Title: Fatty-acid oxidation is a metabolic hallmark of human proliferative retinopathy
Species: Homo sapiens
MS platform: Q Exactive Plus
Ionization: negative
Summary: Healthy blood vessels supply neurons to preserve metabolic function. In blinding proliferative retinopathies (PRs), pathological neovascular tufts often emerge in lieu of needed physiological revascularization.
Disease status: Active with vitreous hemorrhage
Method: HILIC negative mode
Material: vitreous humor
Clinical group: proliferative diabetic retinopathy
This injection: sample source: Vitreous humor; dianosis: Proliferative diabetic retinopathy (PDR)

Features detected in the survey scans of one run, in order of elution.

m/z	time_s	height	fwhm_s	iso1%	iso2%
403.072	117	4.1e5	8	-	-
298.990	117	3.8e5	4	-	-
113.020	118	4.6e5	2	-	-
179.041	118	2.2e5	6	-	-
212.059	118	1.9e5	3	-	-
179.067	118	6.6e5	15	-	-
103.029	118	5.2e5	11	-	-
161.038	118	4.0e5	4	-	-
113.030	118	2.2e5	3	-	-
179.069	119	3.9e5	8	-	-
385.061	119	2.5e5	2	-	-
163.050	119	6.9e5	14	-	-
145.039	119	3.9e5	5	-	-
71.016	119	2.5e5	3	-	-
178.979	119	2.2e5	4	-	-
97.029	119	1.3e6	16	-	-
91.029	119	9.4e5	15	-	-
323.044	119	3.1e5	5	-	-
150.049	119	7.9e5	12	-	-
280.979	119	2.6e5	2	-	-
547.168	119	2.3e5	2	-	-
186.974	119	1.8e5	4	-	-
225.062	120	9.7e5	19	-	-
88.012	120	3.6e5	10	-	-
528.997	120	2.9e5	11	-	-
73.018	120	2.7e5	2	-	-
261.059	120	1.2e6	17	-	-
99.009	120	6.4e5	9	-	-
103.040	120	2.4e5	2	-	-
529.018	120	2.3e5	11	-	-
403.082	120	4.9e5	8	-	-
117.019	120	2.8e5	8	-	-
299.098	121	1.1e6	14	-	-
217.036	121	1.9e5	19	-	-
269.088	121	1.4e6	17	-	-
133.051	121	2.8e5	3	-	-
407.436	121	2.2e5	12	-	-
517.159	121	4.2e5	1	-	-
75.009	122	5.4e5	17	-	-
385.071	122	3.3e5	1	-	-
465.152	122	2.0e5	3	-	-
99.045	122	1.0e6	13	-	-
81.035	122	7.0e5	13	-	-
179.071	122	2.5e5	3	-	-
407.281	122	2.1e5	4	-	-
163.113	122	1.9e5	4	-	-
115.040	122	1.5e6	15	-	-
87.045	122	1.2e6	15	-	-
213.074	122	3.9e5	2	-	-
419.087	122	3.0e5	4	-	-
182.064	122	2.8e5	3	-	-
270.091	122	2.1e5	7	-	-
307.084	122	1.9e5	3	-	-
179.063	123	1.5e6	13	-	-
381.102	123	5.8e5	5	-	-
96.017	123	4.6e5	9	-	-
179.064	123	1.7e6	15	-	-
240.081	123	1.4e6	13	17	-
132.038	123	1.0e6	16	-	-
361.124	123	5.6e5	14	-	-
161.052	123	4.5e5	3	-	-
157.037	123	9.9e5	7	-	-
201.038	123	7.3e5	17	-	-
171.028	123	3.8e5	9	-	-
153.017	123	1.0e6	17	-	-
179.048	124	1.5e6	5	-	-
221.067	124	1.3e6	11	-	-
239.023	124	7.2e5	17	-	-
72.993	124	5.4e5	11	-	-
113.028	124	4.8e5	2	-	-
161.040	124	3.4e5	3	-	-
129.019	124	2.8e5	4	-	-
191.056	124	1.5e5	6	-	-
121.039	124	7.8e5	12	-	-
99.009	124	5.0e5	3	-	-
119.039	124	4.5e5	3	-	-
161.052	124	4.0e5	4	-	-
212.090	124	2.4e5	2	-	-
212.064	124	4.9e5	2	-	-
133.039	124	2.2e5	4	-	-
161.038	125	3.8e5	5	-	-
563.130	125	1.4e6	17	26	-
101.021	125	3.7e5	3	-	-
118.981	125	5.3e5	3	-	-
479.053	125	5.0e5	14	-	-
113.020	125	4.4e5	3	-	-
463.328	125	3.0e5	3	-	-
179.072	125	2.6e5	2	-	-
119.030	126	3.4e5	3	-	-
228.160	126	2.1e5	4	-	-
194.082	126	2.0e5	4	-	-
368.109	126	1.4e6	22	24	-
99.009	126	4.2e5	1	-	-
114.031	126	1.9e5	3	-	-
221.012	126	6.2e5	17	-	-
311.169	126	1.7e5	3	-	-
153.188	127	2.4e5	20	-	-
112.986	127	2.1e5	2	-	-
71.050	127	1.8e5	2	-	-
113.027	127	3.4e5	3	-	-
113.029	127	2.8e5	5	-	-
79.650	127	2.7e5	7	-	-
156.991	127	2.0e5	3	-	-
416.143	127	1.6e5	5	-	-
212.084	127	5.9e5	14	-	-
103.004	127	2.2e5	2	-	-
99.009	128	2.7e5	4	-	-
100.156	128	2.7e5	6	-	-
99.749	128	1.6e5	4	-	-
114.031	128	1.4e5	2	-	-
325.184	128	1.3e5	5	-	-
217.037	128	2.3e5	8	-	-
108.996	128	1.3e6	4	-	-
212.065	128	6.0e5	4	-	-
242.176	128	5.8e5	24	-	-
311.099	128	1.4e5	4	-	-
714.366	128	1.4e5	7	-	-
265.148	129	2.7e5	6	-	-
293.176	129	2.4e5	5	-	-
309.171	129	2.3e5	6	-	-
83.014	129	1.0e6	2	-	-
94.981	129	9.3e5	3	-	-
86.000	129	3.8e5	4	-	-
84.009	129	2.1e5	16	-	-
145.014	129	1.4e5	4	-	-
130.944	130	3.5e5	24	-	-
264.072	130	1.5e5	3	-	-
137.036	130	3.2e5	9	-	-
223.020	130	3.1e5	15	-	-
244.059	130	1.8e5	6	-	-
255.144	130	1.7e5	5	-	-
423.126	131	1.4e5	4	-	-
105.019	131	3.2e5	18	-	-
183.041	131	1.9e5	7	-	-
163.113	131	1.5e5	19	-	-
76.970	131	8.6e5	4	-	-
205.160	131	2.1e5	20	-	-
238.039	132	1.4e5	7	-	-
212.065	132	6.3e5	16	-	-
275.054	132	1.5e5	11	-	-
76.970	133	9.9e5	1	-	-
86.000	133	5.6e5	4	-	-
119.017	133	3.9e5	4	-	-
123.012	133	6.9e5	5	-	-
155.002	133	4.2e5	7	-	-
118.981	133	2.2e5	4	-	-
148.991	134	3.4e5	5	9	-
83.014	134	2.1e5	3	-	-
76.970	134	1.1e6	2	-	-
212.092	134	1.7e5	10	-	-
123.012	135	8.5e5	6	-	-
90.986	135	7.6e5	7	-	-
127.001	135	3.5e5	28	-	-
168.963	135	8.9e5	4	-	-
212.086	136	6.0e5	16	-	-
125.024	136	2.2e5	4	-	-
110.993	136	1.8e5	30	-	-
142.020	136	6.1e5	2	-	-
212.061	136	2.4e5	2	-	-
71.014	136	1.5e6	2	-	-
341.109	136	8.2e5	15	-	-
401.131	136	2.1e5	11	-	-
76.970	137	1.6e6	3	-	-
130.087	137	7.2e5	2	-	-
86.000	137	5.8e5	4	-	-
342.113	137	1.4e5	4	-	-
404.105	137	3.9e5	10	-	-
129.019	137	2.9e5	3	-	-
169.963	137	1.5e5	13	-	-
131.035	138	5.2e5	6	-	-
212.061	138	2.4e5	2	-	-
71.014	138	1.2e6	1	-	-
100.934	138	5.4e5	2	-	-
377.086	138	4.7e5	19	20	-
168.963	138	1.1e6	3	-	-
175.035	138	1.7e5	6	-	-
129.019	139	6.2e5	1	-	-
71.014	139	1.2e6	3	-	-
400.092	139	1.9e5	9	-	-
202.986	139	1.5e5	14	-	-
128.072	140	2.8e5	11	-	-
212.061	140	2.7e5	4	-	-
175.051	140	1.9e5	11	-	-
129.019	140	1.2e6	2	7	-
119.017	141	6.5e5	4	3	4
83.014	141	1.4e5	3	-	-
202.055	141	1.3e5	2	-	-
76.970	141	1.5e6	7	-	-
143.035	141	8.0e5	6	-	-
201.989	141	1.9e5	14	-	-
175.037	141	1.9e5	3	-	-
379.083	141	1.8e5	8	-	-
312.988	141	1.3e5	7	-	-
168.963	142	1.3e6	17	-	-
177.040	142	1.0e6	12	-	-
111.009	142	2.7e5	6	-	-
129.019	142	1.3e6	4	-	-
71.014	142	9.2e5	3	-	-
131.091	142	8.3e5	2	-	-
175.051	142	2.1e5	6	-	-
